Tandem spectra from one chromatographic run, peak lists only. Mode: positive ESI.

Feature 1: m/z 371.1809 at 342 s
strong (>30%): 45.034 69.035 84.053 371.182
medium (5-30%): 58.007 213.803 342.174
weak (<5%): 45.074 84.093 284.804

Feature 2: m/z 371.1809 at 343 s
strong (>30%): 209.118
medium (5-30%): 273.198 335.775 344.694 371.182

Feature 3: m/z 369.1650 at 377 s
strong (>30%): 93.069 189.122 228.070 228.115 292.806 369.162
medium (5-30%): 355.051
weak (<5%): 228.172

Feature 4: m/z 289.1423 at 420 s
strong (>30%): 137.058 183.115 187.073 211.110 228.112 243.136
medium (5-30%): 69.068 168.092 175.073 201.089

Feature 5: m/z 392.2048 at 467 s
strong (>30%): 99.042 178.133
medium (5-30%): 69.031 83.084 95.084 121.063 139.073 203.102 231.137 273.147

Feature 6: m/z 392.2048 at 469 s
strong (>30%): 99.043 178.134
medium (5-30%): 69.033 83.084 95.084 203.141 213.125 227.142 231.137 269.154

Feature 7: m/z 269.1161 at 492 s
strong (>30%): 209.095 211.075 239.068 254.092
medium (5-30%): 166.076 167.084 181.100 183.078 226.096 237.091

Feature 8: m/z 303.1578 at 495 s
strong (>30%): 151.073 201.089 226.134 242.128 257.152
medium (5-30%): 69.069 189.089 211.110 215.105 227.105

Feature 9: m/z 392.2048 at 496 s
strong (>30%): 99.042 178.133 203.105 231.136 241.157
medium (5-30%): 95.084 111.079 139.073 175.109 311.162

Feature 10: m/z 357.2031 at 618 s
strong (>30%): 161.128 241.159 357.202
medium (5-30%): 79.052 121.099 153.124 203.082 213.110 218.095 269.185

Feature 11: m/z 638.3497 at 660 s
strong (>30%): 95.084 128.059 133.099 147.116 175.113 177.091 187.112 188.118 200.116 468.269

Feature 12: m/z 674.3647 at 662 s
strong (>30%): 83.047 123.116 201.127 213.091 239.107 271.130 289.142 593.327 611.338
medium (5-30%): 489.219

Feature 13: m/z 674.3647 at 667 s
strong (>30%): 83.048 253.122 565.329 611.337
medium (5-30%): 175.074 203.105 229.122 242.122 307.169 311.162

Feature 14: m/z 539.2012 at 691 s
strong (>30%): 81.068 95.084 106.071 107.084 111.078 123.113 125.096 173.059 208.103 498.365

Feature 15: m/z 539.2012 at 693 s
strong (>30%): 119.084 189.131 301.081 303.127 305.360 434.237 503.238 511.293
medium (5-30%): 134.923 399.136

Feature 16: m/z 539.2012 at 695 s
strong (>30%): 95.085 183.117 238.187 260.171 268.112 277.082 301.085 352.180
medium (5-30%): 258.176 521.323

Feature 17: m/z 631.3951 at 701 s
strong (>30%): 69.069 185.130 205.086 213.128 219.135 255.173 269.189 297.185 299.200
medium (5-30%): 243.137

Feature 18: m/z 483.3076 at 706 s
strong (>30%): 109.100 355.192
medium (5-30%): 121.103 133.099 161.058 215.177 235.169 296.117 422.282 483.313

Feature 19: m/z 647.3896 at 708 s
strong (>30%): 113.097 121.099 171.114 203.141 275.167 297.184 313.178 315.193 333.203 601.389

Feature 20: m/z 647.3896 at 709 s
strong (>30%): 95.084 123.116 135.116 171.117 186.103 267.135 315.194 317.209 334.214 583.378

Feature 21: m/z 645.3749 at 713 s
strong (>30%): 97.064 109.100 189.088 201.126 213.127 269.189 275.162 283.127 313.177 375.113

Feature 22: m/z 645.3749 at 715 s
strong (>30%): 209.133 223.149 227.143 229.124 269.188 271.171 297.185 313.181 314.126 609.320

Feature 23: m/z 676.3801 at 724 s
strong (>30%): 125.096 191.071 195.116 227.104 293.152 311.164 313.181 351.160
medium (5-30%): 189.053 641.350

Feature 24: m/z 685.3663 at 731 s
strong (>30%): 685.370
medium (5-30%): 355.186 369.167 657.366
weak (<5%): 229.078 337.178 353.171 354.173 399.193 667.355

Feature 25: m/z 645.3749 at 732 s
strong (>30%): 123.118 187.112 257.155 269.191 275.165 313.180
medium (5-30%): 227.143 229.124 255.173 315.195

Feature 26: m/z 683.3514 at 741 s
strong (>30%): 353.173 655.361 683.358
medium (5-30%): 179.134 199.112 354.180 355.187 483.218 637.351 656.360

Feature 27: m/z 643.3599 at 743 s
strong (>30%): 81.071 107.085 176.989 209.132 213.126 217.120 239.138 256.145 399.219 487.233

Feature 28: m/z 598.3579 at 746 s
strong (>30%): 109.099 123.117 125.060 162.099 176.150 229.157 279.174 444.301 522.307 580.350

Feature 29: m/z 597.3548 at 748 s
strong (>30%): 121.100 125.060 133.064 179.070 181.086 183.118 189.090 224.154 308.261 579.369

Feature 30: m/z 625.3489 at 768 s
strong (>30%): 107.086 109.100 119.084 133.102 175.074 185.095 203.141 241.159 299.200 329.173

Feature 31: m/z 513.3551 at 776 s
strong (>30%): 175.146 189.163 191.179 195.137
medium (5-30%): 95.084 119.084 121.099 135.115 203.142 203.178

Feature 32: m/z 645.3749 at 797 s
strong (>30%): 57.033 69.069 123.115 185.134 199.111 299.200 313.179 331.185 563.352 599.371

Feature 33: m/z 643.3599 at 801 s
strong (>30%): 57.068 68.055 163.147 189.089 199.145 257.132 293.149 313.179 469.278 579.350

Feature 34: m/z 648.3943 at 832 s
strong (>30%): 82.945 83.048 119.086 165.125 175.146 207.134 246.109 298.227 549.327 612.344

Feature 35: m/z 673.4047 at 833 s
strong (>30%): 113.059 173.133 189.127 215.142 239.181 287.144 295.168 319.166 431.262 609.393

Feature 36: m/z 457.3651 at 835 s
strong (>30%): 95.084 109.102 121.101 123.115 137.132 161.132 287.202 301.217 439.358 457.364

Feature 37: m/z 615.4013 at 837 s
strong (>30%): 55.055 89.060 95.047 95.086 105.069 113.061 149.132 201.125 212.118 249.161

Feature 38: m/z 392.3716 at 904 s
strong (>30%): 45.032 57.068 71.084 89.057 113.056
medium (5-30%): 114.053 152.110 213.159 236.147 306.186

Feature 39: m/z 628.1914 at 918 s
strong (>30%): 73.047 223.064 267.000 341.018 355.071
medium (5-30%): 147.066 207.034 281.052 356.071 371.103

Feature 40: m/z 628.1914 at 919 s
strong (>30%): 73.046 223.062 266.999 281.051 341.017 355.069
medium (5-30%): 45.014 149.043 207.032 371.103

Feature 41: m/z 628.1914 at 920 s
strong (>30%): 73.046 223.063 266.999 281.052 355.070
medium (5-30%): 107.085 147.066 207.031 341.016 371.099

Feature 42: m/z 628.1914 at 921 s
strong (>30%): 207.035 223.063 267.001 341.017 355.070
medium (5-30%): 60.052 73.047 149.044 221.081 281.048

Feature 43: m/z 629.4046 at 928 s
strong (>30%): 73.048 141.122 145.099 161.058 161.130 177.053 179.068 243.137 295.130 313.139

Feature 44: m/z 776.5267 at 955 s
strong (>30%): 185.094 197.094 214.131 239.106 309.150 327.160
medium (5-30%): 99.079 211.111 224.065 251.109

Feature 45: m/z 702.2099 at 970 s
strong (>30%): 281.052 341.018 355.071
medium (5-30%): 73.047 223.064 267.000 342.016 356.071 371.102 429.088

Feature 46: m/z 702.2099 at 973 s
strong (>30%): 73.047 223.064 281.051 341.018 355.070
medium (5-30%): 207.032 267.000 356.072 371.102 429.088

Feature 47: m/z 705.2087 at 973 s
strong (>30%): 73.046 223.064 268.002 341.017 343.019 355.069 356.072 357.071 358.067 431.085

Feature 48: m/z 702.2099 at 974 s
strong (>30%): 223.064 341.018 355.070
medium (5-30%): 73.047 149.045 266.998 281.051 371.100 429.089 430.088

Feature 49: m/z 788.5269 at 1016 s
strong (>30%): 267.139
medium (5-30%): 81.070 223.108 225.126 249.126 251.143 268.142 283.131 285.150 581.388

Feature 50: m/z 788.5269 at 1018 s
strong (>30%): 225.128 227.105 251.141 267.138 463.350
medium (5-30%): 251.102 268.140 269.154 273.148 329.137

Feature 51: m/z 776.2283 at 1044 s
strong (>30%): 73.047 281.050 341.018 355.069 371.100 429.088
medium (5-30%): 147.065 223.062 266.999 356.070

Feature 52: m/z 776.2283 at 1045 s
strong (>30%): 281.051 341.019 355.071
medium (5-30%): 73.047 147.064 207.033 223.064 356.072 371.101 429.090

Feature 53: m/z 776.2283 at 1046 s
strong (>30%): 281.052 341.018 355.070 371.101 429.089
medium (5-30%): 73.048 147.066 223.064 297.081 356.071

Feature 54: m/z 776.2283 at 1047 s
strong (>30%): 281.051 341.017 355.070 371.101 429.088
medium (5-30%): 73.048 223.064 297.083 415.035 445.119

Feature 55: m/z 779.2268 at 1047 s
strong (>30%): 73.045 266.998 343.016 355.067 356.070 357.074 372.099 373.100 374.097 431.087

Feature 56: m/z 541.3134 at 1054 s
strong (>30%): 81.068 157.065 211.110 235.115 253.159 263.141 267.137 273.123 281.156 327.159

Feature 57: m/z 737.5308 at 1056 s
strong (>30%): 69.067 157.063 195.115 197.091 207.082 213.127 239.104 253.159 279.134 309.143

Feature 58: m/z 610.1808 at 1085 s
strong (>30%): 73.047 221.085 266.999 355.070
medium (5-30%): 133.101 147.066 207.030 281.051 326.983 400.983

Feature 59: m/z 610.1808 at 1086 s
strong (>30%): 73.046 147.066 221.084 266.999 281.051 355.072
medium (5-30%): 222.083 399.007 401.992 415.037

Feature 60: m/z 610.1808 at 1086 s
strong (>30%): 73.047 221.085 266.999 355.069
medium (5-30%): 55.054 281.052 308.289 356.072 400.985 415.033

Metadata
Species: Sandwithia guyanensis
Acquired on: 6520 Quadrupole Time-of-Flight LC/MS
Preparation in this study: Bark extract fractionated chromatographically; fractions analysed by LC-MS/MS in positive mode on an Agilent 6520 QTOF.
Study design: Untargeted LC-MS/MS profiling of a Sandwithia guyanensis bark extract and its chromatographic fractions. The runs are fractions of one extract, so no group comparison is designed.
Material: bark
Fraction: F5
Study: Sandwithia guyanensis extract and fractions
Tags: Sandwithia, Euphorbiaceae
Accession: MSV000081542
